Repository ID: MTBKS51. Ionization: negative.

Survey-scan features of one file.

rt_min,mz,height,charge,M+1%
16.35,1195.907,1.8e1,-,-
16.35,197.864,1.7e1,-,-
16.35,169.879,1.2e1,-,-
16.35,706.485,2.8e1,-,-
16.35,543.454,2.3e1,-,-
16.35,641.440,2.3e1,-,-
16.35,132.929,1.3e1,-,-
16.36,805.633,5.7e1,-,-
16.36,887.683,4.5e1,-,-
16.36,1048.788,3.6e1,1,100
16.37,783.436,4.6e1,-,-
16.37,981.791,4.0e1,-,-
16.37,409.283,3.7e1,-,-
16.37,1103.854,3.0e1,-,-
16.37,740.411,2.6e1,-,-
16.37,636.259,1.2e1,-,-
16.37,1077.818,1.2e1,-,-
16.37,882.698,1.0e1,-,-
16.37,529.420,9.1e0,-,-
16.38,1121.851,5.1e1,-,-
16.38,1107.882,3.3e1,-,-
16.38,925.244,3.2e1,-,-
16.38,202.862,1.8e1,-,-
16.39,669.518,4.4e1,-,-
16.39,902.697,3.7e1,-,-
16.39,959.601,3.7e1,-,-
16.39,1034.805,2.1e1,-,-
16.40,144.923,4.1e1,-,-
16.40,807.638,1.6e1,-,-
16.41,1091.838,3.7e1,-,-
16.41,1049.781,3.0e1,-,-
16.41,544.452,1.3e1,-,-
16.41,218.825,9.2e0,-,-
16.41,1122.847,2.8e1,-,-
16.41,1149.856,2.3e1,-,-
16.42,739.422,4.6e1,-,-
16.42,1107.855,4.3e1,-,-
16.42,575.437,4.1e1,-,-
16.42,959.619,3.9e1,-,-
16.42,466.351,3.5e1,-,-
16.42,1148.881,3.5e1,-,-
16.42,784.444,2.5e1,-,-
16.42,1064.775,2.2e1,-,-
16.42,1063.790,2.1e1,-,-
16.42,916.687,2.1e1,-,-
16.42,493.370,1.4e1,-,-
16.43,437.340,5.5e1,-,-
16.43,806.635,2.8e1,-,-
16.43,509.371,2.4e1,-,-
16.43,885.668,1.5e1,-,-
16.44,1121.869,6.1e1,-,-
16.44,713.187,2.5e1,-,-
16.44,642.465,2.3e1,-,-
16.44,118.932,1.8e1,-,-
16.44,182.991,1.1e1,-,-
16.45,113.929,6.4e1,-,-
16.45,901.702,6.0e1,-,-
16.45,1149.880,2.8e1,-,-
16.45,222.846,2.3e1,-,-
16.45,1132.863,2.1e1,-,-
16.45,761.600,1.8e1,-,-
16.46,686.529,6.2e1,-,-
16.46,102.936,2.2e1,-,-
16.46,1103.897,1.8e1,-,-
16.46,871.667,1.6e1,-,-
16.46,134.899,3.8e1,-,-
16.46,656.504,3.6e1,-,-
16.46,283.794,1.6e1,-,-
16.47,740.346,5.1e1,-,-
16.47,201.864,4.9e1,-,-
16.47,1148.861,3.4e1,-,-
16.47,699.511,3.0e1,-,-
16.47,293.189,2.3e1,-,-
16.47,782.428,2.1e1,-,-
16.47,123.905,1.2e1,-,-
16.48,485.295,4.3e1,-,-
16.48,831.627,3.6e1,1,57
16.48,575.284,1.6e1,-,-
16.49,845.616,5.4e1,-,-
16.49,952.790,4.7e1,-,-
16.50,641.454,4.7e1,-,-
16.50,1033.767,3.1e1,-,-
16.50,1093.827,2.3e1,-,-
16.50,467.362,2.1e1,-,-
16.51,453.342,2.6e1,-,-
16.52,125.934,3.1e1,-,-
16.52,803.580,2.0e1,-,-
16.52,740.353,5.2e1,-,-
16.52,925.248,3.0e1,-,-
16.52,293.183,2.9e1,-,-
16.52,715.497,2.8e1,-,-
16.52,1187.809,1.7e1,-,-
16.52,1036.791,9.1e0,-,-
16.53,697.500,4.9e1,-,-
16.53,466.346,3.7e1,-,-
16.53,1143.869,1.3e1,-,-
16.54,523.350,4.5e1,-,-
16.54,201.861,3.6e1,-,-
16.54,481.343,3.1e1,-,-
16.54,1063.790,2.3e1,-,-
16.54,807.625,1.9e1,-,-
16.54,572.234,1.8e1,-,-
16.54,833.625,1.7e1,-,-
16.54,720.362,1.4e1,-,-
16.54,768.459,1.1e1,-,-
16.55,395.262,3.3e1,-,-
16.55,657.401,2.7e1,-,-
16.55,719.517,2.2e1,-,-
16.55,615.475,1.7e1,-,-
16.56,485.281,3.8e1,-,-
16.56,699.523,3.0e1,-,-
16.56,999.833,1.5e1,-,-
16.57,1050.791,3.8e1,-,-
16.57,125.932,3.3e1,-,-
16.57,925.238,2.8e1,-,-
16.57,982.805,2.4e1,-,-
16.57,1166.855,1.1e1,-,-
16.57,1034.784,3.1e1,-,-
16.57,705.478,2.8e1,-,-
16.57,424.335,1.9e1,-,-
16.57,658.413,1.8e1,-,-
16.58,985.801,3.4e1,1,76
16.58,551.256,3.4e1,-,-
16.58,1109.813,2.1e1,-,-
16.58,1104.861,2.1e1,-,-
16.58,1144.809,1.9e1,-,-
16.58,125.902,1.3e1,-,-
16.59,437.343,4.7e1,-,-
16.59,144.927,4.5e1,-,-
16.59,1108.876,2.8e1,-,-
16.59,1137.878,2.7e1,-,-
16.59,1151.862,2.0e1,-,-
16.59,1440.035,1.4e1,-,-
16.60,740.349,5.7e1,-,-
16.60,1131.845,2.8e1,-,-
16.60,957.606,2.0e1,-,-
16.60,482.338,1.8e1,-,-
16.60,1007.769,1.5e1,-,-
16.61,118.931,2.1e1,-,-
16.61,1146.850,1.4e1,-,-
16.61,202.858,1.1e1,-,-
16.62,1148.882,5.8e1,-,-
16.62,481.335,3.1e1,-,-
16.63,627.443,3.2e1,-,-
16.63,1063.771,3.1e1,-,-
16.63,1132.884,1.8e1,-,-
16.63,222.849,1.6e1,-,-
16.63,1337.952,1.3e1,-,-
16.63,549.469,3.2e1,-,-
16.64,1211.888,2.9e1,-,-
16.64,1065.805,2.4e1,-,-
16.64,715.492,1.6e1,-,-
16.65,423.337,4.0e1,-,-
16.65,1117.847,3.4e1,-,-
16.65,409.279,2.4e1,-,-
16.65,859.575,1.6e1,-,-
16.66,982.790,3.7e1,-,-
16.66,959.611,3.0e1,-,-
16.66,1441.008,1.5e1,-,-
16.67,846.617,5.0e1,-,-
16.67,1035.793,2.8e1,-,-
16.67,1165.855,2.0e1,-,-
16.67,1171.874,1.4e1,-,-
16.67,954.820,1.1e1,-,-
16.68,437.343,3.9e1,-,-
16.68,806.629,3.2e1,-,-
16.68,996.781,1.9e1,-,-
16.68,725.511,1.4e1,-,-
16.68,670.510,4.5e1,-,-
16.68,101.937,4.0e1,-,-
16.68,1155.849,3.8e1,-,-
16.68,1035.763,3.2e1,-,-
16.68,1163.851,2.4e1,-,-
16.68,926.225,2.2e1,-,-
16.68,125.930,2.1e1,-,-
16.68,691.521,2.0e1,-,-
16.69,717.565,2.8e1,-,-
16.70,1149.874,6.2e1,-,-
16.70,763.593,3.8e1,-,-
16.70,832.638,3.3e1,-,-
16.70,917.664,2.5e1,-,-
16.70,1146.857,2.0e1,-,-
16.70,136.897,1.6e1,-,-
16.71,479.325,4.3e1,-,-
16.71,1064.802,3.8e1,-,-
16.71,807.641,2.8e1,-,-
16.71,1129.843,2.3e1,-,-
16.71,1296.918,1.9e1,-,-
16.72,968.806,4.5e1,-,-
16.72,698.500,4.5e1,-,-
16.72,953.792,4.1e1,-,-
16.72,916.690,3.4e1,-,-
16.72,1240.916,2.7e1,1,70
16.72,182.992,1.5e1,-,-
16.73,995.803,2.6e1,-,-
16.73,657.417,1.6e1,-,-
16.74,1034.796,5.6e1,-,-
16.74,485.290,4.7e1,-,-
16.74,199.854,4.6e1,-,-
16.74,1115.830,2.9e1,-,-
16.74,1339.028,2.6e1,-,-
16.74,184.865,1.4e1,-,-
16.74,843.599,1.3e1,-,-
16.74,927.720,1.3e1,-,-
16.74,915.699,6.0e1,-,-
16.74,1103.843,5.0e1,-,-
16.74,1090.832,3.3e1,-,-
16.74,1162.880,3.3e1,-,-
16.74,1168.825,1.6e1,-,-
16.75,1089.845,4.4e1,-,-
16.75,1108.862,4.3e1,-,-
16.75,719.555,2.5e1,-,-
16.75,468.355,2.4e1,-,-
16.75,1007.772,2.3e1,-,-
16.75,1152.859,2.2e1,-,-
16.75,1254.918,2.1e1,-,-
16.75,1175.798,1.9e1,-,-
16.75,941.754,1.9e1,-,-
16.75,1085.767,1.6e1,-,-
16.76,1099.818,1.9e1,-,-
16.76,793.610,1.9e1,-,-
16.76,1207.843,1.7e1,-,-
16.77,904.694,6.2e1,-,-
16.77,613.454,4.9e1,-,-
16.77,1118.866,3.1e1,-,-
16.78,395.273,3.5e1,-,-
16.79,1225.914,3.5e1,-,-
16.79,1156.849,3.3e1,-,-
16.79,875.653,3.3e1,-,-
16.79,913.615,2.8e1,-,-
16.79,1023.766,2.4e1,-,-
16.79,1211.890,3.3e1,-,-
16.79,125.934,3.1e1,-,-
16.79,1159.843,2.9e1,-,-
16.79,930.715,2.8e1,-,-
16.79,1353.011,2.2e1,-,-
16.79,1071.835,1.9e1,-,-
16.79,1045.783,1.6e1,-,-
16.79,881.697,1.5e1,-,-
16.80,987.800,3.7e1,-,-
16.80,1151.874,3.6e1,-,-
16.80,968.829,3.5e1,-,-
16.80,199.858,3.4e1,-,-
16.80,925.239,2.9e1,-,-
16.80,1223.880,2.4e1,-,-
16.81,1057.803,2.7e1,-,-
16.81,913.755,2.3e1,-,-
16.82,807.632,4.1e1,-,-
16.82,1198.900,3.3e1,-,-
16.82,657.484,2.4e1,-,-
16.82,911.747,2.0e1,-,-
16.82,480.341,1.3e1,-,-
16.83,466.346,5.8e1,-,-
16.83,846.628,3.6e1,-,-
16.83,983.783,3.2e1,-,-
16.83,125.931,2.3e1,-,-
16.83,1354.007,2.2e1,-,-
16.83,1095.835,1.8e1,-,-
16.83,559.441,1.4e1,-,-
16.84,764.589,3.2e1,-,-
16.84,144.926,3.1e1,-,-
16.84,1116.864,3.1e1,-,-
16.84,438.361,2.6e1,-,-
16.84,1026.793,2.0e1,-,-
16.85,1137.867,5.9e1,-,-
16.85,1063.803,5.4e1,-,-
16.85,672.507,4.9e1,-,-
16.85,485.294,4.4e1,-,-
16.85,847.644,2.6e1,-,-
16.85,1253.914,2.5e1,-,-
16.85,1186.795,2.3e1,-,-
16.85,1269.949,2.2e1,-,-
16.85,1255.914,1.9e1,-,-
16.85,613.473,5.9e1,-,-
16.85,1161.870,5.7e1,-,-
16.85,383.198,5.0e1,-,-
16.85,1150.893,3.9e1,-,-
16.85,395.271,3.9e1,-,-
16.85,1051.819,3.7e1,-,-
16.85,1006.781,3.0e1,-,-
16.85,1127.857,2.6e1,-,-
16.85,1014.802,2.4e1,1,92
16.85,1189.870,2.2e1,-,-
16.85,1309.934,1.9e1,-,-
16.86,613.458,6.0e1,-,-
16.86,999.821,5.9e1,-,-
16.86,763.584,5.5e1,-,-
16.86,943.715,4.8e1,-,-
16.86,1225.928,3.9e1,-,-
16.86,790.567,3.9e1,-,-
16.86,481.341,3.8e1,-,-
16.86,765.577,3.2e1,-,-
16.86,1061.803,3.2e1,-,-
16.86,1158.831,3.1e1,-,-
16.86,468.355,3.1e1,-,-
16.86,1036.787,2.8e1,-,-
16.86,1019.776,2.7e1,-,-
16.86,1094.864,2.5e1,-,-
16.86,883.700,2.3e1,-,-
16.87,1195.895,6.0e1,1,107
16.87,1090.843,5.8e1,-,-
16.87,1123.867,4.5e1,-,-
16.87,627.450,4.4e1,-,-
16.87,997.796,4.4e1,-,-
16.87,1070.800,3.7e1,-,-
16.87,871.677,3.6e1,-,-
16.87,899.688,3.4e1,-,-
16.87,1241.896,3.2e1,-,-
16.88,479.331,4.8e1,-,-
16.88,801.594,4.5e1,-,-
16.88,1151.857,4.3e1,-,-
16.88,1145.850,3.9e1,-,-
16.88,993.796,3.8e1,-,-
16.88,700.514,3.2e1,-,-
16.88,293.186,3.0e1,-,-
16.88,924.752,2.9e1,-,-
16.88,1339.983,2.3e1,-,-
16.88,1166.841,2.2e1,-,-
16.88,1261.908,2.2e1,-,-
16.89,917.695,5.1e1,-,-
16.89,759.617,4.0e1,-,-
16.90,1011.784,3.5e1,-,-
16.90,1022.758,2.5e1,-,-
16.90,628.439,1.4e1,-,-
16.90,699.521,5.8e1,-,-
16.90,1078.816,3.2e1,-,-
16.90,1005.762,3.0e1,-,-
16.90,586.400,2.6e1,-,-
16.90,1352.030,2.4e1,-,-
16.90,1171.872,2.1e1,-,-
16.90,696.511,1.9e1,-,-
16.90,1251.912,1.9e1,-,-
16.90,182.991,1.8e1,-,-
16.90,201.859,1.7e1,-,-
16.90,1311.932,1.5e1,-,-
16.91,1103.843,6.0e1,-,-
16.91,1158.853,4.1e1,-,-
16.91,557.365,3.5e1,-,-
16.91,695.522,2.7e1,-,-
16.91,733.495,1.9e1,-,-
16.91,136.895,1.5e1,-,-
16.91,325.187,1.5e1,-,-
16.92,1093.863,4.7e1,-,-
16.92,1211.913,4.0e1,-,-
16.92,846.614,3.8e1,-,-
16.92,1240.922,3.8e1,-,-
16.92,910.745,3.2e1,-,-
16.93,1071.817,3.7e1,-,-
16.93,804.580,2.4e1,-,-
16.93,1085.800,2.2e1,-,-
16.93,822.648,2.0e1,-,-
16.93,125.932,1.8e1,-,-
16.93,1185.881,1.5e1,-,-
16.94,117.927,5.9e1,-,-
16.94,711.504,4.6e1,-,-
16.94,923.717,4.2e1,-,-
16.94,1027.798,2.7e1,-,-
16.94,1295.918,2.5e1,-,-
16.95,453.343,4.9e1,-,-
16.95,1051.793,4.4e1,-,-
16.95,1145.876,3.6e1,-,-
16.95,1127.868,2.0e1,-,-
16.96,199.856,4.6e1,-,-
16.96,1141.835,4.3e1,-,-
16.96,930.683,3.6e1,-,-
16.96,693.536,3.6e1,1,62
16.96,1441.050,1.4e1,-,-
16.96,917.684,4.6e1,1,49
16.96,1157.864,4.1e1,-,-
16.96,1087.836,2.8e1,-,-
16.97,599.394,5.7e1,-,-
16.97,1338.008,3.0e1,-,-
16.97,1059.801,2.3e1,-,-
16.98,1146.843,3.5e1,-,-
16.98,871.662,2.8e1,-,-
16.99,1162.876,4.7e1,-,-
16.99,1225.908,4.5e1,-,-
16.99,801.609,4.0e1,-,-
17.00,720.455,4.7e1,-,-
17.00,585.408,4.3e1,-,-
17.00,423.336,2.9e1,-,-
17.01,1090.832,5.6e1,-,-
17.01,1101.840,3.7e1,-,-
17.01,1086.857,2.1e1,-,-
17.01,943.722,3.2e1,-,-
17.02,1164.846,3.3e1,-,-
17.03,1035.799,5.9e1,-,-
17.03,1155.831,5.1e1,-,-
17.03,904.682,5.0e1,-,-
17.03,996.797,4.7e1,-,-
17.03,998.802,4.4e1,-,-
17.03,1225.893,4.4e1,-,-
17.03,977.735,3.6e1,-,-
17.03,656.522,3.1e1,-,-
17.03,601.414,1.9e1,-,-
17.03,1340.995,1.7e1,-,-
17.04,1104.860,5.2e1,-,-
17.04,641.452,4.7e1,-,-
17.04,1177.866,4.7e1,-,-
17.04,1129.842,4.6e1,-,-
